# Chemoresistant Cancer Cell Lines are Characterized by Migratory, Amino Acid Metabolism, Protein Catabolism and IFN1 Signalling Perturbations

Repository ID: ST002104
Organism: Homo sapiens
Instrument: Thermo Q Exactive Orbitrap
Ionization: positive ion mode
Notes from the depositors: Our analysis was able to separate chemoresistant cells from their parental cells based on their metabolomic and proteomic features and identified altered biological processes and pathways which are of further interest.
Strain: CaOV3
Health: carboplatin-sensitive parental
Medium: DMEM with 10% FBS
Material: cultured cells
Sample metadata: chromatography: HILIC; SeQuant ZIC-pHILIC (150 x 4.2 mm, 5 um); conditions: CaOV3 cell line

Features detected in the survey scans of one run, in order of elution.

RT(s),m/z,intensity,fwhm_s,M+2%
182,900.5576,1.4e6,9,-
182,954.6017,1.3e6,8,-
183,904.5899,6.8e6,8,-
183,910.5780,3.4e6,8,-
183,588.4839,3.2e6,9,-
183,852.5590,2.6e6,8,-
183,932.6210,1.9e6,10,-
183,938.6069,1.4e6,7,-
183,730.4891,9.3e5,5,-
184,801.5521,4.2e6,6,24
184,1210.8149,4.2e6,7,38
184,990.6659,3.3e6,6,-
184,1006.6615,2.1e6,5,-
184,854.5697,1.3e6,9,-
184,684.5717,1.3e6,17,-
184,132.7583,1.3e6,6,-
184,132.8697,1.1e6,5,-
184,950.6315,1.1e6,5,-
184,416.2684,1.1e6,6,-
185,674.4622,5.9e6,7,-
185,708.5101,2.0e6,5,-
185,414.3583,1.5e6,5,-
185,582.5109,1.4e6,5,-
185,486.3462,1.4e6,12,-
185,746.4836,1.1e6,5,-
185,766.4007,1.1e6,5,-
186,429.3730,6.8e6,9,-
186,586.4387,5.3e6,8,-
186,536.1661,3.5e6,8,-
186,774.5422,2.3e6,19,-
186,460.2941,1.9e6,12,-
186,611.1853,1.8e6,7,-
186,504.3596,1.3e6,5,-
186,333.2788,1.3e6,11,-
186,504.3222,1.3e6,10,-
186,480.4056,1.2e6,10,-
187,709.3777,6.7e6,10,55
187,618.3126,2.9e6,8,-
187,610.1841,2.7e6,10,-
187,419.3155,2.1e6,10,-
187,610.5404,1.9e6,11,-
187,530.4789,1.7e6,7,-
187,603.4663,1.5e6,7,-
187,556.4943,1.1e6,7,-
187,97.8202,1.0e6,6,-
187,89.8422,9.4e5,4,-
188,418.3526,5.7e6,11,-
188,401.3260,4.0e6,12,-
188,502.3166,4.0e6,12,-
188,436.3423,3.6e6,6,-
188,87.3996,3.3e6,7,-
188,586.5404,3.1e6,14,-
188,839.3384,2.3e6,7,93
188,799.5956,1.7e6,19,-
188,538.1647,1.5e6,5,-
188,121.0286,1.2e6,13,-
188,170.1183,1.1e6,6,-
188,548.3868,9.6e5,5,-
189,647.4588,3.1e6,13,-
189,190.0502,2.2e6,11,-
189,1001.7893,2.2e6,4,-
189,87.1757,2.0e6,5,-
189,614.5713,1.6e6,13,-
189,537.1678,1.6e6,7,-
189,638.5712,1.4e6,6,-
189,856.5813,1.2e6,8,-
189,558.5095,1.2e6,9,-
189,126.5624,1.0e6,6,-
190,403.2325,5.9e6,9,-
190,339.3451,5.6e6,23,-
190,750.5426,4.5e6,34,-
190,778.5367,2.8e6,15,-
190,1000.7866,1.9e6,8,-
190,775.5483,1.7e6,15,-
190,355.3685,1.6e6,23,-
190,740.6196,1.5e6,7,-
190,620.3117,1.4e6,8,-
190,89.6184,1.2e6,5,-
190,708.4926,1.1e6,7,-
191,804.5517,3.6e6,14,-
191,798.5886,3.6e6,9,-
191,858.5991,2.4e6,14,-
191,150.0269,1.7e6,13,-
191,360.3185,1.6e6,25,-
191,407.2796,1.5e6,8,-
191,87.2863,1.3e6,13,-
192,748.5274,3.7e6,12,-
192,816.5866,3.3e6,9,-
192,724.5271,3.2e6,27,-
192,791.5805,2.7e6,4,-
192,86.9517,2.0e6,8,-
192,89.8424,1.9e6,7,-
192,228.1960,1.8e6,20,-
192,830.5682,1.8e6,12,-
192,244.1908,1.6e6,8,-
192,420.2598,1.4e6,12,-
192,89.9541,1.2e6,21,-
192,722.5104,1.2e6,9,-
192,92.5093,9.6e5,16,-
192,728.5203,6.5e6,18,-
